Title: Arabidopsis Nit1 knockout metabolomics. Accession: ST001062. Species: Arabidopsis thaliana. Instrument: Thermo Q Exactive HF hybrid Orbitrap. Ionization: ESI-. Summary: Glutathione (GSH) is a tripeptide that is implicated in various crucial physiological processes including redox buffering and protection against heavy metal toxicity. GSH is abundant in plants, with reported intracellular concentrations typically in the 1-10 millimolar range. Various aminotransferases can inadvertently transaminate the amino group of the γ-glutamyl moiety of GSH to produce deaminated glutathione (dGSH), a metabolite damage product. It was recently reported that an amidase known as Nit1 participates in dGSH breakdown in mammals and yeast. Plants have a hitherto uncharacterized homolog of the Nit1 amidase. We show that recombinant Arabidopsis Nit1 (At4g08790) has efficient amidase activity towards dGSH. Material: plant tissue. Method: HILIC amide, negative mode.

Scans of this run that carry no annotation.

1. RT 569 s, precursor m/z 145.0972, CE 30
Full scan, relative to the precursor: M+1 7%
66.056, 23; 92.430, 20; 93.807, 21; 127.202, 22; 136.563, 23; 145.097, 1000

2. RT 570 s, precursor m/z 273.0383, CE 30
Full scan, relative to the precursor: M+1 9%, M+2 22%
78.958, 124; 110.984, 300; 182.993, 16; 241.012, 138; 273.038, 1000

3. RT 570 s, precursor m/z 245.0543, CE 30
61.987, 1000; 215.096, 46

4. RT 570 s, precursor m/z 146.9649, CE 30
61.987, 1000; 85.028, 50; 87.008, 55

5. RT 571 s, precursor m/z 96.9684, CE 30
78.958, 1000; 96.968, 141

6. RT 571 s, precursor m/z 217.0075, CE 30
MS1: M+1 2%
61.987, 76; 88.039, 122; 96.968, 73; 115.003, 50; 132.029, 1000

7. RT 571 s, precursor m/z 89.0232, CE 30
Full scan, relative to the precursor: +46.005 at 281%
54.775, 132; 60.693, 126; 60.992, 108; 89.023, 1000

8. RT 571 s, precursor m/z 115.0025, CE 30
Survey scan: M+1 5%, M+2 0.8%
71.013, 1000; 74.109, 31; 83.970, 31; 115.003, 124

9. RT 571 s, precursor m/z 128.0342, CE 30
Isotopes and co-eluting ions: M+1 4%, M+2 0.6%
55.719, 18; 61.179, 18; 75.378, 17; 78.245, 16; 128.034, 1000

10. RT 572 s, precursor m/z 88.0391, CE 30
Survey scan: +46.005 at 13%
78.817, 103; 81.733, 89; 85.434, 91; 88.039, 1000

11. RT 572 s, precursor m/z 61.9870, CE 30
61.987, 1000

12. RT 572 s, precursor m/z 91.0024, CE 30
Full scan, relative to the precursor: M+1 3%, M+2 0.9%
50.562, 1000; 76.863, 994

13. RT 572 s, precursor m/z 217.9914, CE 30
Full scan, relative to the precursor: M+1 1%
71.013, 36; 115.003, 190; 133.013, 1000

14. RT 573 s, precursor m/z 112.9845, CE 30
51.769, 901; 72.914, 821; 78.800, 1000; 108.040, 823; 110.912, 909

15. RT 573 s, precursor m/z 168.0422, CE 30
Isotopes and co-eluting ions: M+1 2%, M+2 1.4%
78.958, 1000; 168.042, 75

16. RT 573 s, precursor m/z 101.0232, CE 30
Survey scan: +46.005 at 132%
50.053, 198; 59.012, 277; 73.028, 1000; 101.023, 341

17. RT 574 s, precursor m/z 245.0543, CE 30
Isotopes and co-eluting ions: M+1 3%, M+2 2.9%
61.987, 1000; 216.785, 23

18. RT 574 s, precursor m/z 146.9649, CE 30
61.987, 1000; 85.028, 21; 87.008, 51

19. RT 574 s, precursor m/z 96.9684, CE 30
78.958, 1000; 96.968, 138

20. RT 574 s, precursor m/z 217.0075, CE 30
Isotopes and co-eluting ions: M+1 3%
61.987, 128; 88.039, 115; 96.968, 53; 115.002, 44; 132.029, 1000; 170.886, 21

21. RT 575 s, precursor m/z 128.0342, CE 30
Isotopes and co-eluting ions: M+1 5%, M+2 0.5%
51.575, 18; 74.861, 23; 76.709, 20; 107.891, 23; 119.053, 23; 128.034, 1000

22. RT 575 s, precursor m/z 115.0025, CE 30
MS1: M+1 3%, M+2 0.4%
54.890, 33; 71.013, 1000; 79.760, 26; 101.162, 30; 108.816, 35; 115.003, 76

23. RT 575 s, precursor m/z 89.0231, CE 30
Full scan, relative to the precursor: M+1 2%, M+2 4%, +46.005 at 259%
52.052, 140; 64.039, 138; 70.941, 166; 89.023, 1000

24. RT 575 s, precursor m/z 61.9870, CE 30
61.987, 1000

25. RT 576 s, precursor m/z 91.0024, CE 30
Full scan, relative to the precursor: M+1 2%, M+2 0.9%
54.771, 916; 60.339, 984; 75.199, 798; 76.555, 837; 86.355, 1000; 87.200, 823

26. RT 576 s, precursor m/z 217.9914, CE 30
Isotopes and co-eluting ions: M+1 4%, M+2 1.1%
71.012, 40; 115.003, 194; 133.013, 1000

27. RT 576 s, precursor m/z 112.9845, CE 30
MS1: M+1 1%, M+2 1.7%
80.602, 975; 81.983, 1000

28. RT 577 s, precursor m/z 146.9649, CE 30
61.987, 1000; 85.028, 28; 87.008, 58

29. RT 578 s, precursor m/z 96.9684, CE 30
78.958, 1000; 96.968, 127

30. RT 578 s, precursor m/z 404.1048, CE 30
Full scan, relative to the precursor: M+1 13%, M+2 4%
61.987, 1000

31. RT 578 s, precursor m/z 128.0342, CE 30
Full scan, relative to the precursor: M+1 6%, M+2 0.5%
58.033, 26; 68.639, 23; 72.983, 19; 128.034, 1000

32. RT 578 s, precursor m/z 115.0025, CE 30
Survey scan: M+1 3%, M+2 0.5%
51.829, 31; 71.013, 1000; 115.002, 120

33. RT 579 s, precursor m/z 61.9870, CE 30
61.987, 1000

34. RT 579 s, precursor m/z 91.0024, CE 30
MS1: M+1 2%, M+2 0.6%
53.692, 1000; 61.841, 717; 76.381, 776

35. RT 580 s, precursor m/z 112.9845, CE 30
50.619, 846; 68.994, 974; 87.294, 1000

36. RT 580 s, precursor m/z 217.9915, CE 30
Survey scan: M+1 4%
71.013, 39; 115.003, 190; 133.013, 1000

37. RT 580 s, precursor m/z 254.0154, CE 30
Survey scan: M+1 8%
61.987, 1000; 251.688, 21

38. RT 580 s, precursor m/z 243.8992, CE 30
61.987, 1000; 197.906, 406; 243.899, 412

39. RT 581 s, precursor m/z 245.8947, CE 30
61.987, 1000; 199.901, 362; 245.895, 393

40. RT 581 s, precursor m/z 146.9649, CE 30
61.987, 1000; 87.008, 59

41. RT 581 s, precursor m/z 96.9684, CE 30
78.958, 1000; 96.968, 157

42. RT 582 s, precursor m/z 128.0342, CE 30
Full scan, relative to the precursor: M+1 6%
109.104, 18; 122.123, 20; 124.895, 18; 128.034, 1000

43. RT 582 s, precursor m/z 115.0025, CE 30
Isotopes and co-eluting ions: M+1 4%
66.318, 46; 69.669, 47; 71.013, 1000; 101.934, 48; 115.003, 82

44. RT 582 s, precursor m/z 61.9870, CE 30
61.987, 1000

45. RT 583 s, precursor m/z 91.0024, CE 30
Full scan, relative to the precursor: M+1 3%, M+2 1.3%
54.940, 1000; 60.340, 816; 67.758, 888

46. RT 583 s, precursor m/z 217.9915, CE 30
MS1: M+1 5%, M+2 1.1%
71.013, 32; 115.003, 181; 133.013, 1000; 171.885, 35

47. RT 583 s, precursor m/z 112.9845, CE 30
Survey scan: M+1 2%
51.425, 1000; 54.192, 841; 65.219, 993

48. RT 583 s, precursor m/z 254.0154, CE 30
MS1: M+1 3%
61.987, 1000; 145.301, 21; 165.188, 25; 213.644, 155

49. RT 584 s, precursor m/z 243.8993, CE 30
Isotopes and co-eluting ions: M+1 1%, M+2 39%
61.987, 1000; 197.906, 412; 243.899, 431

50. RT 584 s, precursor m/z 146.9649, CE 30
61.987, 1000; 85.029, 30; 87.008, 42

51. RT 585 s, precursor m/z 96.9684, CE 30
78.958, 1000; 96.968, 150

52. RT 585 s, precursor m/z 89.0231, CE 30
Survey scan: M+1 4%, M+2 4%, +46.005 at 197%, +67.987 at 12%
51.978, 116; 59.012, 143; 89.023, 1000

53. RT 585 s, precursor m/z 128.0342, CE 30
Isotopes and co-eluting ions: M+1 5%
75.407, 16; 80.169, 17; 84.045, 20; 128.034, 1000

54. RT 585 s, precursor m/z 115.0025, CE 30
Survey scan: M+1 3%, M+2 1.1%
64.476, 42; 71.013, 1000; 110.153, 47; 115.002, 89

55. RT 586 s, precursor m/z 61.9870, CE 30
61.987, 1000

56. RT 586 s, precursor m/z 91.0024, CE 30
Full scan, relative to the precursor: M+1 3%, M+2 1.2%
87.520, 1000

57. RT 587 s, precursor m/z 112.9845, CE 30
53.811, 741; 65.084, 816; 83.400, 1000

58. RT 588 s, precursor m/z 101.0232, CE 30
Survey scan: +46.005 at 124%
57.033, 171; 59.012, 698; 73.028, 1000; 101.023, 381

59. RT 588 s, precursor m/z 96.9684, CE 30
78.958, 1000; 96.968, 156

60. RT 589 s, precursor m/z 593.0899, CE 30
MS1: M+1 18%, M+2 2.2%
152.995, 156; 241.012, 74; 333.059, 1000

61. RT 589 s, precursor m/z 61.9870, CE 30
61.987, 1000

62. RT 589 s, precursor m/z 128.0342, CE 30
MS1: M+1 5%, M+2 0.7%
76.250, 14; 77.347, 15; 80.439, 15; 107.550, 16; 110.234, 16; 120.219, 20; 128.034, 1000

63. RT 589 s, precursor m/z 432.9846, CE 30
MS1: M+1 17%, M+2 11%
56.898, 509; 97.962, 534; 220.009, 1000; 229.142, 514
